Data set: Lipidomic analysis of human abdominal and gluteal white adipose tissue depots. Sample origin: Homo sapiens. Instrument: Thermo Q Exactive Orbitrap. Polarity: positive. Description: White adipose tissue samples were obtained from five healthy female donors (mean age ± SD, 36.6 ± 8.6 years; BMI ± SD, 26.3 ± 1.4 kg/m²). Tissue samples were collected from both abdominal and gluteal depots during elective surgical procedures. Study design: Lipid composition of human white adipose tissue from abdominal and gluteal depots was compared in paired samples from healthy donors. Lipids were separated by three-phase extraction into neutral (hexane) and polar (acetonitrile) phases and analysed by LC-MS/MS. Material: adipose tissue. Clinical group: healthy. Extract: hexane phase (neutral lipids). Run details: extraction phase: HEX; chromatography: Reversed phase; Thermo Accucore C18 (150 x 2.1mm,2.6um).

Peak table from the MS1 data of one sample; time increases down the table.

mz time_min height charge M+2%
356.290 6.59 6.4e4 - -
301.901 6.59 6.3e4 - -
447.385 6.64 6.0e5 - -
306.243 6.64 5.9e4 - -
460.365 6.68 1.8e5 - -
601.524 6.68 7.8e4 - -
362.291 6.68 7.0e4 - -
603.536 6.68 6.9e4 - -
266.173 6.72 2.1e5 - -
273.262 6.72 1.5e5 - -
294.241 6.72 1.2e5 - -
411.120 6.72 8.4e4 - -
674.413 6.72 7.0e4 - -
376.271 6.72 6.6e4 - -
259.155 6.77 3.7e5 - -
407.314 6.77 8.4e4 - -
907.779 6.77 8.3e4 - -
422.883 6.77 8.1e4 - -
546.402 6.77 7.5e4 - -
882.763 6.77 7.4e4 - -
478.391 6.81 1.1e6 1 -
338.343 6.81 9.6e5 1 -
471.289 6.81 3.4e5 1 -
360.325 6.81 1.9e5 - -
400.416 6.81 1.2e5 - -
972.758 6.81 1.1e5 - -
838.749 6.81 6.9e4 - -
513.419 6.81 6.0e4 - -
446.317 6.86 6.0e5 - -
424.335 6.86 3.8e5 - -
509.462 6.86 1.3e5 - -
488.360 6.86 1.1e5 - -
504.861 6.86 7.6e4 - -
560.454 6.86 7.4e4 - -
627.541 6.86 7.2e4 - -
919.816 6.86 6.8e4 - -
272.945 6.86 6.8e4 - -
302.233 6.86 6.0e4 - -
509.326 6.90 1.5e6 1 6
327.254 6.90 1.2e6 1 -
552.199 6.90 1.1e6 1 31
502.412 6.90 4.4e5 1 -
326.343 6.90 3.1e5 1 -
561.339 6.90 1.4e5 - -
881.760 6.90 1.3e5 - -
426.843 6.90 8.8e4 - -
426.395 6.90 7.9e4 - -
255.196 6.90 6.7e4 - -
464.432 6.95 3.0e5 1 -
371.102 6.95 1.3e5 - -
612.166 6.95 1.3e5 - -
399.348 6.95 8.1e4 - -
616.461 6.95 8.1e4 - -
483.844 6.95 7.9e4 - -
328.358 6.95 6.1e4 - -
445.333 6.99 1.9e5 - -
467.315 6.99 1.5e5 - -
269.176 6.99 7.4e4 - -
776.235 7.03 1.0e6 1 50
971.754 7.03 1.7e5 - -
253.181 7.03 8.8e4 - -
368.221 7.03 7.4e4 - -
251.001 7.03 6.0e4 - -
710.492 7.08 4.7e5 - -
687.416 7.08 3.9e5 - -
969.739 7.08 1.5e5 - -
964.784 7.08 1.3e5 - -
396.908 7.08 7.4e4 - -
594.448 7.08 7.3e4 - -
554.420 7.08 6.9e4 - -
568.459 7.12 5.2e5 - -
290.867 7.12 1.2e5 - -
513.389 7.12 8.0e4 - -
491.376 7.12 7.3e4 - -
486.380 7.12 7.1e4 - -
550.420 7.12 6.1e4 - -
420.406 7.17 3.7e5 1 -
427.359 7.17 1.3e5 - -
403.379 7.17 1.1e5 - -
476.309 7.17 9.4e4 - -
400.416 7.17 7.5e4 - -
294.879 7.17 6.6e4 - -
447.374 7.21 1.2e5 - -
638.473 7.21 8.4e4 - -
414.869 7.21 8.1e4 - -
289.181 7.25 1.5e5 - -
488.305 7.25 1.2e5 - -
910.716 7.25 8.6e4 - -
283.227 7.25 7.9e4 - -
375.845 7.25 7.8e4 - -
504.861 7.25 7.0e4 - -
888.765 7.25 6.4e4 - -
510.357 7.30 2.7e5 1 -
317.886 7.30 1.1e5 - -
505.354 7.30 9.9e4 - -
623.454 7.30 8.5e4 - -
652.554 7.30 6.8e4 - -
475.311 7.30 6.4e4 - -
915.670 7.34 1.2e6 1 21
537.315 7.34 1.1e6 - -
582.372 7.34 8.3e5 - -
536.433 7.34 1.2e5 - -
334.876 7.34 1.0e5 - -
366.374 7.39 4.4e5 - -
859.608 7.39 2.5e5 - -
376.379 7.39 1.9e5 - -
359.353 7.39 1.4e5 - -
492.368 7.39 1.1e5 - -
931.645 7.39 1.0e5 - -
686.498 7.39 8.4e4 - -
454.294 7.39 6.8e4 - -
344.244 7.39 6.8e4 - -
358.855 7.43 1.0e5 - -
400.183 7.43 9.2e4 - -
262.889 7.43 6.7e4 - -
915.707 7.48 4.5e5 - -
414.432 7.48 3.2e5 - -
385.874 7.48 1.1e5 - -
301.901 7.48 7.1e4 - -
272.223 7.48 5.9e4 - -
448.392 7.52 7.2e5 1 -
431.353 7.52 6.9e5 - -
299.222 7.52 8.0e4 - -
458.349 7.52 7.8e4 - -
645.468 7.52 6.9e4 - -
354.895 7.52 5.8e4 - -
427.380 7.56 3.5e5 - -
444.406 7.56 2.0e5 - -
472.438 7.56 1.9e5 - -
556.366 7.56 1.9e5 - -
561.320 7.56 9.2e4 - -
768.707 7.56 6.9e4 - -
544.423 7.56 5.8e4 - -
449.354 7.61 1.2e6 - -
425.364 7.61 4.6e5 1 -
447.381 7.61 2.3e5 - -
340.358 7.61 2.0e5 - -
447.316 7.61 1.8e5 - -
492.444 7.61 9.9e4 - -
289.274 7.61 7.1e4 - -
376.271 7.61 6.7e4 - -
915.670 7.65 6.8e5 1 -
307.191 7.65 4.9e5 - -
929.685 7.65 2.0e5 - -
447.322 7.65 1.7e5 - -
520.437 7.65 1.4e5 - -
281.212 7.65 8.2e4 - -
725.613 7.65 7.2e4 - -
314.278 7.65 6.3e4 - -
506.422 7.70 1.4e6 1 6
470.421 7.70 2.0e5 - -
838.749 7.70 8.0e4 - -
267.233 7.70 7.0e4 - -
322.187 7.70 6.9e4 - -
659.515 7.70 6.0e4 - -
499.080 7.70 5.9e4 - -
499.320 7.74 7.4e5 1 -
457.274 7.74 1.3e5 - -
463.320 7.74 9.7e4 - -
411.120 7.74 6.1e4 - -
465.379 7.74 5.2e4 - -
541.431 7.79 1.6e5 - -
471.425 7.83 6.0e4 - -
433.366 7.87 3.4e5 - -
456.442 7.87 1.9e5 - -
352.358 7.87 9.9e4 - -
252.189 7.87 9.3e4 - -
513.390 7.87 7.1e4 - -
540.428 7.92 4.2e5 - -
747.536 7.92 7.2e4 - -
545.383 7.92 6.6e4 - -
259.191 7.92 5.6e4 - -
490.403 7.96 4.6e5 1 -
269.175 7.96 6.6e4 - -
429.262 7.96 6.2e4 - -
504.322 7.96 5.7e4 - -
328.257 8.01 1.0e5 - -
476.309 8.01 8.0e4 - -
255.196 8.01 7.7e4 - -
554.419 8.01 6.9e4 - -
594.447 8.01 6.8e4 - -
904.765 8.01 5.8e4 - -
479.263 8.01 5.6e4 - -
325.202 8.01 5.4e4 - -
850.254 8.05 7.9e5 1 63
694.461 8.05 5.5e5 - -
530.443 8.05 4.1e5 1 -
865.770 8.05 9.5e4 - -
601.441 8.05 8.3e4 - -
686.184 8.05 7.8e4 - -
919.817 8.05 6.3e4 - -
837.776 8.05 5.7e4 - -
259.916 8.05 5.1e4 - -
355.285 8.10 9.1e5 1 -
419.353 8.10 2.5e5 - -
546.490 8.10 1.7e5 1 -
558.475 8.10 1.3e5 - -
516.392 8.10 1.2e5 - -
911.661 8.10 8.4e4 - -
458.349 8.10 6.7e4 - -
